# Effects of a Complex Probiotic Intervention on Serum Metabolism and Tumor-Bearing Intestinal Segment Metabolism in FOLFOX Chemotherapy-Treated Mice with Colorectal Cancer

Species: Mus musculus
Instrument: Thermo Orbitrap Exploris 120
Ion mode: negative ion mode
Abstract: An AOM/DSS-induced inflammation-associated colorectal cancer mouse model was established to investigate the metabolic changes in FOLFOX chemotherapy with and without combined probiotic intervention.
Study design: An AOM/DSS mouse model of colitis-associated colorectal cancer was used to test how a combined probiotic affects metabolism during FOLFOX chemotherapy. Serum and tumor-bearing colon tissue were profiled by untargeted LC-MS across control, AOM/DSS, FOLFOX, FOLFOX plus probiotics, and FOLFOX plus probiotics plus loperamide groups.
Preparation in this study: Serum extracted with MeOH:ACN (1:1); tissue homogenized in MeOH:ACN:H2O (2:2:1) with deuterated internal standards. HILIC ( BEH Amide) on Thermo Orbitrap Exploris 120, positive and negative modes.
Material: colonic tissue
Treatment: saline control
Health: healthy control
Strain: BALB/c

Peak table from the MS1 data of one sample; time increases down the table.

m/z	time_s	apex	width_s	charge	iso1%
194.986	73	2.0e5	4	-	-
1018.775	73	1.9e5	7	-	-
320.869	73	1.9e5	4	-	-
303.011	73	1.8e5	8	-	-
176.034	73	1.7e5	10	-	-
1050.519	73	1.7e5	7	-	-
422.085	73	1.6e5	4	-	-
353.232	74	1.6e6	13	1	21
154.036	74	4.9e5	7	-	-
259.022	74	4.0e5	7	-	-
365.208	74	3.5e5	5	-	-
245.006	74	3.5e5	7	-	-
1033.683	74	2.1e5	13	-	-
318.871	74	1.8e5	5	-	-
238.010	74	1.6e5	7	-	-
225.993	74	6.3e5	7	-	-
72.943	74	4.6e5	15	-	-
836.672	74	3.9e5	7	1	36
341.205	74	3.2e5	17	-	-
293.051	74	3.1e5	5	-	-
279.000	74	2.7e5	6	-	-
329.151	74	2.6e5	8	-	-
333.206	74	2.4e5	7	-	-
1014.016	74	2.3e5	12	1	62
387.192	74	2.2e5	11	-	-
208.974	74	2.0e5	8	-	-
535.259	74	2.0e5	14	-	-
226.968	74	2.0e5	7	-	-
236.104	74	1.8e5	3	-	-
257.077	74	1.7e5	7	-	-
392.209	74	1.6e5	11	-	-
1104.023	74	1.6e5	7	-	-
499.283	74	1.5e5	8	-	-
1051.347	75	4.3e5	13	1	35
839.334	75	4.3e5	13	-	-
363.208	75	3.7e5	11	-	-
135.019	75	3.2e5	5	-	-
802.002	75	2.6e5	5	-	-
166.026	75	2.3e5	6	-	-
215.032	75	2.0e5	19	-	-
367.239	75	2.0e5	11	-	-
1031.685	75	1.9e5	9	-	-
462.987	75	1.8e5	5	-	-
408.204	75	1.7e5	11	-	-
341.224	75	1.6e5	7	-	-
80.965	75	1.5e5	26	-	-
981.342	76	3.9e5	13	-	-
693.999	76	3.6e5	7	1	27
943.011	76	3.5e5	13	2	123
1016.012	76	3.3e5	12	-	-
982.008	76	3.2e5	13	-	-
978.016	76	3.0e5	13	-	-
315.208	76	2.8e5	18	-	-
946.506	76	2.7e5	11	1	76
211.000	76	2.1e5	19	-	-
1010.267	76	1.8e5	5	-	-
351.216	76	1.7e5	14	-	-
1018.274	76	1.6e5	6	-	-
801.337	76	1.5e5	5	-	-
1106.517	76	1.5e5	3	-	-
261.006	76	1.2e6	6	-	-
1050.681	76	4.4e5	5	-	-
1015.346	76	3.2e5	9	-	-
1016.679	76	2.7e5	13	-	-
1104.519	76	2.5e5	9	-	-
291.208	76	2.3e5	18	-	-
498.323	76	1.8e5	3	-	-
783.669	76	1.7e5	13	-	-
1052.516	76	1.6e5	6	-	-
339.208	77	9.5e5	18	1	24
317.223	77	4.9e5	19	-	-
836.505	77	2.6e5	8	-	-
1078.516	77	2.3e5	9	1	61
1018.013	77	2.2e5	9	-	-
329.481	77	1.7e5	4	-	-
945.256	77	1.6e5	10	-	-
945.008	78	4.6e5	13	-	-
838.503	78	3.3e5	11	-	-
1053.344	78	3.0e5	12	-	-
696.662	78	2.6e5	13	-	-
982.675	78	2.0e5	13	-	-
1077.018	78	1.9e5	4	2	99
803.335	78	1.6e5	5	-	-
236.092	78	1.9e6	3	-	-
70.946	78	6.7e5	15	-	-
153.997	78	5.6e5	3	-	-
223.976	78	2.9e5	7	-	-
785.666	78	1.5e5	4	-	-
71.014	79	1.8e6	18	-	-
173.986	79	1.1e6	3	-	-
311.022	79	5.3e5	3	-	-
321.093	79	4.6e5	2	-	-
130.889	79	3.9e5	11	-	-
213.007	79	3.6e5	2	-	-
128.892	79	3.4e5	11	-	-
131.071	79	2.7e5	3	-	-
204.069	79	2.1e5	4	-	-
507.286	79	1.8e5	7	-	-
396.070	79	1.5e5	3	-	-
255.047	80	1.6e6	3	-	-
311.221	80	1.4e6	5	1	18
367.044	80	1.1e6	4	1	13
140.986	80	9.7e5	14	-	-
147.029	80	8.0e5	44	-	-
476.276	80	7.5e5	3	-	-
391.205	80	7.4e5	11	-	-
208.028	80	7.2e5	13	-	-
135.894	80	7.1e5	14	-	-
96.922	80	6.8e5	7	-	-
295.049	80	6.7e5	3	1	19
276.028	80	6.2e5	19	-	-
221.029	80	6.0e5	11	-	-
112.896	80	5.6e5	5	-	-
390.212	80	5.0e5	12	-	-
329.102	80	4.6e5	7	-	-
163.840	80	4.1e5	12	-	-
282.085	80	4.0e5	3	-	-
146.866	80	3.8e5	6	-	-
284.892	80	3.8e5	4	-	-
144.869	80	3.4e5	6	-	-
165.837	80	3.3e5	18	-	-
155.910	80	3.1e5	15	-	-
722.511	80	2.7e5	7	1	53
313.131	80	2.6e5	3	-	-
267.072	80	2.6e5	4	-	-
244.939	80	2.6e5	3	-	-
157.908	80	2.5e5	10	-	-
271.118	80	2.3e5	3	-	-
367.210	80	2.2e5	15	-	-
228.966	80	2.2e5	3	-	-
230.023	80	2.0e5	25	-	-
258.991	80	2.0e5	4	-	-
309.206	80	1.8e5	15	-	-
383.206	80	1.7e5	12	-	-
288.921	80	1.2e6	6	-	-
229.047	80	1.1e6	5	-	-
304.895	80	1.1e6	5	-	-
286.924	80	1.1e6	7	-	-
302.898	80	1.1e6	5	-	-
189.003	80	1.0e6	11	-	-
329.084	80	8.3e5	4	-	-
266.921	80	7.6e5	5	-	-
315.002	80	6.8e5	8	-	-
182.929	80	6.2e5	13	-	-
432.222	80	5.9e5	7	-	-
183.015	80	5.2e5	21	-	-
320.869	80	5.0e5	5	-	-
268.918	80	5.0e5	5	-	-
231.044	80	4.4e5	5	-	-
306.892	80	4.3e5	8	-	-
161.009	80	4.2e5	9	-	-
318.872	80	4.0e5	4	-	-
290.918	80	4.0e5	7	-	-
282.895	80	3.9e5	5	-	-
250.948	80	3.7e5	7	-	-
153.981	80	3.6e5	36	-	-
123.979	80	3.4e5	13	-	-
208.964	80	3.3e5	10	-	-
618.956	80	3.1e5	5	-	-
252.945	80	3.0e5	8	-	-
168.857	80	2.8e5	7	-	-
150.886	80	2.7e5	9	-	-
248.034	80	2.5e5	5	-	-
96.969	80	2.5e5	17	-	-
300.073	80	2.5e5	12	-	-
244.022	80	2.5e5	15	-	-
616.959	80	2.4e5	5	-	-
195.945	80	2.3e5	9	-	-
194.056	80	2.2e5	37	-	-
246.936	80	2.1e5	3	-	-
322.866	80	2.0e5	3	-	-
226.026	80	1.9e5	13	-	-
218.081	80	1.8e5	3	-	-
413.055	80	1.7e5	7	-	-
136.891	81	2.0e6	15	-	-
181.036	81	1.8e6	5	-	-
135.970	81	7.1e5	23	-	-
137.035	81	5.8e5	5	-	-
416.227	81	4.4e5	5	1	23
160.040	81	3.7e5	6	-	-
84.009	81	3.4e5	37	-	-
115.003	81	3.1e5	30	-	-
152.883	81	3.1e5	9	-	-
452.277	81	2.7e5	3	-	-
295.111	81	2.6e5	4	-	-
137.891	81	2.6e5	14	-	-
329.917	81	2.4e5	7	-	-
234.956	81	2.3e5	5	-	-
794.544	81	2.1e5	5	-	-
379.099	81	1.8e5	6	-	-
220.008	81	1.7e5	15	-	-
331.914	81	1.7e5	5	-	-
411.190	81	1.6e5	5	-	-
496.895	81	1.5e5	4	-	-
199.037	82	5.3e5	6	-	-
177.905	82	3.2e5	7	-	-
118.014	82	2.9e5	24	-	-
326.109	82	2.9e5	9	-	-
184.927	82	2.8e5	13	-	-
443.159	82	1.7e5	7	-	-
750.542	82	1.6e5	11	-	-
253.039	82	1.5e5	27	-	-
293.940	82	1.5e5	6	-	-
137.024	82	1.1e6	6	-	-
132.900	82	3.3e5	13	-	-
201.034	82	2.3e5	7	-	-
193.879	82	2.2e5	13	-	-
528.271	82	1.7e5	8	-	-
572.241	82	1.7e5	3	-	-
581.308	82	1.6e5	23	-	-
222.963	82	1.6e5	17	-	-
135.920	83	1.2e6	15	-	-
121.944	83	9.2e5	17	-	-
441.239	83	3.9e5	11	-	-
207.953	83	3.8e5	15	-	-
206.081	83	3.6e5	5	-	-
171.888	83	3.0e5	13	-	-
313.943	83	2.1e5	7	-	-
194.986	83	1.8e5	11	-	-
180.934	83	1.8e5	9	-	-
195.876	83	1.7e5	8	-	-
192.989	84	6.2e5	9	-	-
253.092	84	4.6e5	11	-	-
512.267	84	4.4e5	4	1	29
156.004	84	4.3e5	30	-	-
325.183	84	3.9e5	29	-	-
189.112	84	2.9e5	5	-	-
256.019	84	2.9e5	21	-	-
179.902	84	2.3e5	7	-	-
311.167	84	2.2e5	27	-	-
118.969	84	2.2e5	21	-	-
303.082	84	1.8e5	14	-	-
204.924	84	1.6e5	15	-	-
287.054	84	1.5e5	4	-	-
551.267	84	1.2e6	7	1	44
251.078	84	8.6e5	6	-	-
162.939	84	7.0e5	22	-	-
237.007	84	2.9e5	22	-	-
746.511	84	2.5e5	11	-	-
217.034	84	2.2e5	15	-	-
173.885	84	1.9e5	15	-	-
748.526	84	1.9e5	9	-	-
391.284	84	1.6e5	17	-	-
98.020	85	2.5e5	7	-	-
294.008	85	1.9e5	3	-	-
293.051	85	1.7e5	9	-	-
766.538	85	1.6e5	14	-	-
165.019	86	1.6e6	9	1	9
190.035	86	1.5e6	30	-	-
255.018	86	8.4e5	25	-	-
137.917	86	4.3e5	15	-	-
393.194	86	1.7e5	9	-	-
225.007	86	1.6e5	5	-	-
102.019	86	7.1e5	31	-	-
88.004	86	7.0e5	25	-	-
116.972	86	5.6e5	24	-	-
174.991	86	4.2e5	28	-	-
351.970	86	3.9e5	6	-	-
308.025	86	1.5e5	19	-	-
220.064	87	2.0e6	4	1	10
164.021	87	8.8e5	3	-	-
340.926	87	7.4e5	5	-	-
367.944	87	6.9e5	6	-	-
345.963	87	5.4e5	6	-	-
259.042	87	5.4e5	5	-	-
324.952	87	4.9e5	5	-	-
121.029	87	4.8e5	24	-	-
129.055	87	4.5e5	21	-	-
342.922	87	3.4e5	5	-	-
513.013	87	3.4e5	3	-	-
329.989	87	3.4e5	5	-	-
383.918	87	3.0e5	6	-	-
356.900	87	2.3e5	4	-	-
528.986	87	2.2e5	3	-	-
412.090	87	2.0e5	3	-	-
326.948	87	1.9e5	5	-	-
398.884	87	1.9e5	5	-	-
425.903	87	1.9e5	5	-	-
320.029	87	1.8e5	4	-	-
116.928	88	1.9e6	25	-	-
195.010	88	6.9e5	5	-	-
403.055	88	3.7e5	3	-	-
301.042	88	3.1e5	5	-	-
339.057	88	3.1e5	5	-	-
188.035	88	2.8e5	5	-	-
140.010	88	2.7e5	5	-	-
82.954	88	2.0e5	25	-	-
500.267	88	1.7e5	3	-	-
79.957	88	1.8e6	28	-	-
97.004	88	8.7e5	8	-	-
237.054	88	8.6e5	5	-	-
220.031	88	8.5e5	5	-	-
114.030	88	7.6e5	5	-	-
214.995	88	4.3e5	5	-	-
158.033	88	3.3e5	5	-	-
239.039	88	3.0e5	6	-	-
315.056	88	2.3e5	5	-	-
337.062	88	2.1e5	3	-	-
230.968	88	2.0e5	5	-	-
176.980	88	2.0e5	23	-	-
353.035	88	1.6e5	3	-	-
242.014	88	1.5e5	6	-	-
357.997	88	1.5e5	9	-	-
111.947	89	7.2e5	27	-	-
492.344	89	1.9e5	6	-	-
337.127	89	1.6e5	3	-	-
216.992	89	1.6e5	5	-	-
317.103	89	1.6e5	5	-	-
174.022	90	4.3e5	7	-	-
197.012	90	3.4e5	9	-	-
181.050	90	2.4e5	5	-	-
301.129	90	2.3e5	6	-	-
192.066	90	1.9e5	3	-	-
315.123	90	4.7e5	6	-	-
279.147	90	1.8e5	7	-	-
164.057	90	1.7e5	8	-	-
132.946	90	1.7e5	23	-	-
162.042	91	3.2e5	7	-	-
198.907	91	2.0e5	17	-	-
225.926	91	1.7e5	18	-	-
98.020	92	3.6e5	9	-	-
242.995	92	3.4e5	5	-	-
565.322	92	1.7e5	4	-	-
443.255	92	1.3e6	8	1	26
543.317	92	4.1e5	6	1	28
305.055	92	3.0e5	5	-	-
167.034	92	2.3e5	6	-	-
94.980	93	6.4e5	34	-	-
263.139	93	4.9e5	5	-	-
191.078	93	4.0e5	5	-	-
332.073	93	2.5e5	5	-	-
437.169	93	2.1e5	6	-	-
465.237	93	2.0e5	8	-	-
407.279	94	1.9e6	9	1	24
224.961	94	1.3e6	5	-	-
112.985	94	8.8e5	36	-	-
141.980	94	8.0e5	5	-	-
240.935	94	6.0e5	5	-	-
470.275	94	5.2e5	9	1	27
197.942	94	5.0e5	4	-	-
131.034	94	4.8e5	17	-	-
503.266	94	4.3e5	8	1	26
302.957	94	3.5e5	3	-	-
72.009	94	2.9e5	27	-	-
155.983	94	2.8e5	21	-	-
318.931	94	2.5e5	3	-	-
213.916	94	2.5e5	4	-	-
117.928	94	2.3e5	24	-	-
257.042	94	2.1e5	11	-	-
384.060	94	2.0e5	5	-	-
374.174	94	2.0e5	5	-	-
199.939	94	1.9e5	5	-	-
143.071	94	1.8e5	12	-	-
283.254	94	1.7e5	25	-	-
410.150	94	1.6e5	5	-	-
219.175	94	1.6e5	28	-	-
257.238	94	1.5e5	28	-	-
192.033	94	1.0e6	7	-	-
83.025	94	3.3e5	27	-	-
506.311	94	2.1e5	9	-	-
112.015	94	1.8e5	36	-	-
184.097	94	1.5e5	7	-	-
473.144	94	1.5e5	5	-	-
178.050	95	6.0e5	5	-	-
261.127	95	4.8e5	8	-	-
334.086	95	4.7e5	4	-	-
476.313	95	3.1e5	9	-	-
158.060	95	2.6e5	30	-	-
233.096	95	2.0e5	3	-	-
276.071	95	2.0e5	19	-	-
524.317	95	1.5e5	7	-	-
223.075	96	1.2e6	5	-	-
182.075	96	8.8e5	5	-	-
241.040	96	6.5e5	5	-	-
375.108	96	6.3e5	5	-	-
268.059	96	5.2e5	5	-	-
180.033	96	5.0e5	5	-	-
265.084	96	4.6e5	5	-	-
219.058	96	4.1e5	5	-	-
98.020	96	4.1e5	16	-	-
257.014	96	3.7e5	4	-	-
357.097	96	3.3e5	5	-	-
112.040	96	3.1e5	24	-	-
374.124	96	2.9e5	5	-	-
284.033	96	2.7e5	4	-	-
243.037	96	2.6e5	5	-	-
139.092	96	2.3e5	4	-	-
304.095	96	2.1e5	4	-	-
283.190	96	1.9e5	10	-	-
101.034	96	1.7e5	22	-	-
112.003	96	1.7e5	27	-	-
188.092	96	8.9e5	5	-	-
285.206	96	2.8e5	10	-	-
458.347	96	2.3e5	5	-	-
219.038	96	2.2e5	13	-	-
310.115	96	2.1e5	5	-	-
197.807	96	1.9e5	15	-	-
259.012	96	1.5e5	7	-	-
224.048	96	1.5e5	10	-	-
869.673	97	1.1e6	7	1	52
